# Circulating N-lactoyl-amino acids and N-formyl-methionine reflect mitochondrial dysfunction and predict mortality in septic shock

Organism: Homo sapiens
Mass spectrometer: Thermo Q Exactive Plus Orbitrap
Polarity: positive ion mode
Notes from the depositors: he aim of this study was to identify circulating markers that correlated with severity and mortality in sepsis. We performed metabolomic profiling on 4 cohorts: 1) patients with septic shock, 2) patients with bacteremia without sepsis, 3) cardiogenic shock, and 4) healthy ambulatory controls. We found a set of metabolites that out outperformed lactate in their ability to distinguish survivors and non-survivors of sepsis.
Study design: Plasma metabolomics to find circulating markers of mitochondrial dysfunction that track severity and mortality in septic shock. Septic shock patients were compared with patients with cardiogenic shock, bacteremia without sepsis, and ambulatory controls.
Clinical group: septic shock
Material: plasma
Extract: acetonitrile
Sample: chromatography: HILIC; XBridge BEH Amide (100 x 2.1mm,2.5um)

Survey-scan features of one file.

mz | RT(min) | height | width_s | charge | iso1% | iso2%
101.096 | 1.44 | 1.0e6 | 3 | - | - | -
88.076 | 1.44 | 5.2e5 | 6 | - | - | -
271.227 | 1.44 | 3.3e5 | 5 | - | - | -
391.285 | 1.44 | 3.1e5 | 7 | - | - | -
279.159 | 1.44 | 1.3e5 | 5 | - | - | -
262.038 | 1.46 | 1.1e6 | 6 | - | - | -
80.049 | 1.46 | 1.1e6 | 17 | - | - | -
273.054 | 1.46 | 8.7e5 | 5 | - | - | -
179.027 | 1.46 | 8.0e5 | 3 | - | - | -
90.176 | 1.46 | 7.1e5 | 3 | - | - | -
299.258 | 1.46 | 6.9e5 | 3 | - | - | -
378.112 | 1.46 | 6.6e5 | 6 | - | - | -
89.728 | 1.46 | 6.3e5 | 3 | - | - | -
142.123 | 1.46 | 6.0e5 | 5 | - | - | -
86.529 | 1.46 | 5.0e5 | 5 | - | - | -
130.086 | 1.46 | 4.8e5 | 5 | - | - | -
122.096 | 1.46 | 4.4e5 | 6 | - | - | -
429.227 | 1.46 | 3.5e5 | 7 | - | - | -
120.081 | 1.46 | 3.5e5 | 6 | - | - | -
96.042 | 1.46 | 3.2e5 | 3 | - | - | -
136.022 | 1.46 | 3.1e5 | 33 | - | - | -
128.107 | 1.46 | 2.0e5 | 5 | - | - | -
830.568 | 1.48 | 1.1e6 | 5 | - | - | -
804.553 | 1.48 | 1.0e6 | 9 | 1 | 59 | -
149.117 | 1.48 | 9.2e5 | 6 | - | - | -
822.635 | 1.48 | 8.2e5 | 8 | 1 | 45 | 25
92.731 | 1.48 | 7.7e5 | 6 | - | - | -
820.584 | 1.48 | 6.0e5 | 6 | - | - | -
89.615 | 1.48 | 4.4e5 | 9 | - | - | -
363.216 | 1.48 | 4.2e5 | 6 | - | - | -
88.288 | 1.48 | 4.2e5 | 5 | - | - | -
92.843 | 1.48 | 3.4e5 | 6 | - | - | -
182.081 | 1.48 | 3.2e5 | 9 | - | - | -
154.123 | 1.48 | 3.0e5 | 5 | - | - | -
848.652 | 1.48 | 3.0e5 | 7 | - | - | -
279.065 | 1.48 | 2.8e5 | 7 | - | - | -
92.955 | 1.48 | 2.1e5 | 6 | - | - | -
251.185 | 1.48 | 2.1e5 | 5 | - | - | -
195.639 | 1.50 | 4.3e5 | 6 | - | - | -
822.597 | 1.50 | 3.8e5 | 6 | - | - | -
748.526 | 1.50 | 3.3e5 | 3 | - | - | -
85.397 | 1.50 | 2.3e5 | 7 | - | - | -
764.557 | 1.50 | 2.2e5 | 5 | - | - | -
87.286 | 1.52 | 1.1e6 | 8 | - | - | -
87.510 | 1.52 | 7.9e5 | 5 | - | - | -
84.619 | 1.52 | 7.4e5 | 3 | - | - | -
86.726 | 1.52 | 6.6e5 | 6 | - | - | -
513.020 | 1.52 | 5.1e5 | 6 | - | - | -
794.568 | 1.52 | 4.3e5 | 8 | 1 | 79 | -
511.023 | 1.52 | 3.4e5 | 7 | - | - | -
754.538 | 1.52 | 3.3e5 | 7 | 1 | 65 | -
261.006 | 1.52 | 2.4e5 | 7 | - | - | -
259.009 | 1.54 | 8.8e5 | 7 | - | - | -
98.984 | 1.54 | 7.4e5 | 7 | - | - | -
82.052 | 1.54 | 6.5e5 | 7 | - | - | -
766.537 | 1.54 | 5.8e5 | 9 | 1 | 47 | -
184.068 | 1.54 | 4.5e5 | 12 | - | - | -
81.045 | 1.54 | 3.8e5 | 7 | - | - | -
129.042 | 1.54 | 2.1e5 | 5 | - | - | -
110.060 | 1.56 | 1.1e6 | 8 | - | - | -
764.522 | 1.56 | 9.1e5 | 9 | 1 | 48 | -
125.000 | 1.56 | 7.6e5 | 6 | - | - | -
86.096 | 1.56 | 4.4e5 | 17 | - | - | -
189.639 | 1.56 | 4.3e5 | 8 | 2 | 28 | -
84.060 | 1.56 | 3.8e5 | 5 | - | - | -
800.612 | 1.56 | 2.7e5 | 6 | - | - | -
793.557 | 1.56 | 2.6e5 | 8 | - | - | -
211.144 | 1.56 | 2.5e5 | 7 | - | - | -
71.072 | 1.56 | 2.5e5 | 9 | - | - | -
624.446 | 1.56 | 2.4e5 | 5 | - | - | -
750.543 | 1.56 | 2.4e5 | 5 | - | - | -
90.289 | 1.56 | 2.2e5 | 10 | - | - | -
86.095 | 1.56 | 1.8e5 | 12 | - | - | -
746.568 | 1.58 | 1.1e6 | 8 | 1 | 50 | 20
740.523 | 1.58 | 8.4e5 | 7 | 1 | 40 | -
716.523 | 1.58 | 8.4e5 | 6 | 1 | 55 | -
137.071 | 1.58 | 5.9e5 | 27 | - | - | -
718.573 | 1.58 | 4.6e5 | 7 | - | - | -
84.731 | 1.58 | 4.0e5 | 5 | - | - | -
130.065 | 1.58 | 4.0e5 | 8 | - | - | -
81.393 | 1.58 | 3.3e5 | 7 | - | - | -
815.629 | 1.58 | 3.2e5 | 8 | - | - | -
720.551 | 1.58 | 3.1e5 | 6 | - | - | -
720.589 | 1.58 | 2.3e5 | 8 | - | - | -
743.542 | 1.58 | 2.2e5 | 7 | - | - | -
796.524 | 1.58 | 1.9e5 | 6 | - | - | -
189.890 | 1.58 | 1.9e5 | 8 | - | - | -
195.088 | 1.60 | 1.1e6 | 5 | - | - | -
798.563 | 1.60 | 1.1e6 | 5 | 1 | 41 | 30
706.537 | 1.60 | 1.0e6 | 7 | 1 | 34 | -
159.102 | 1.60 | 4.8e5 | 5 | - | - | -
194.139 | 1.60 | 2.9e5 | 6 | - | - | -
215.176 | 1.60 | 2.1e5 | 5 | - | - | -
326.132 | 1.60 | 2.0e5 | 5 | - | - | -
752.558 | 1.60 | 1.9e5 | 6 | - | - | -
81.617 | 1.60 | 1.8e5 | 6 | - | - | -
772.549 | 1.60 | 1.6e5 | 5 | - | - | -
717.557 | 1.60 | 1.5e5 | 8 | - | - | -
212.128 | 1.60 | 1.4e5 | 5 | - | - | -
326.096 | 1.62 | 1.1e6 | 6 | - | - | -
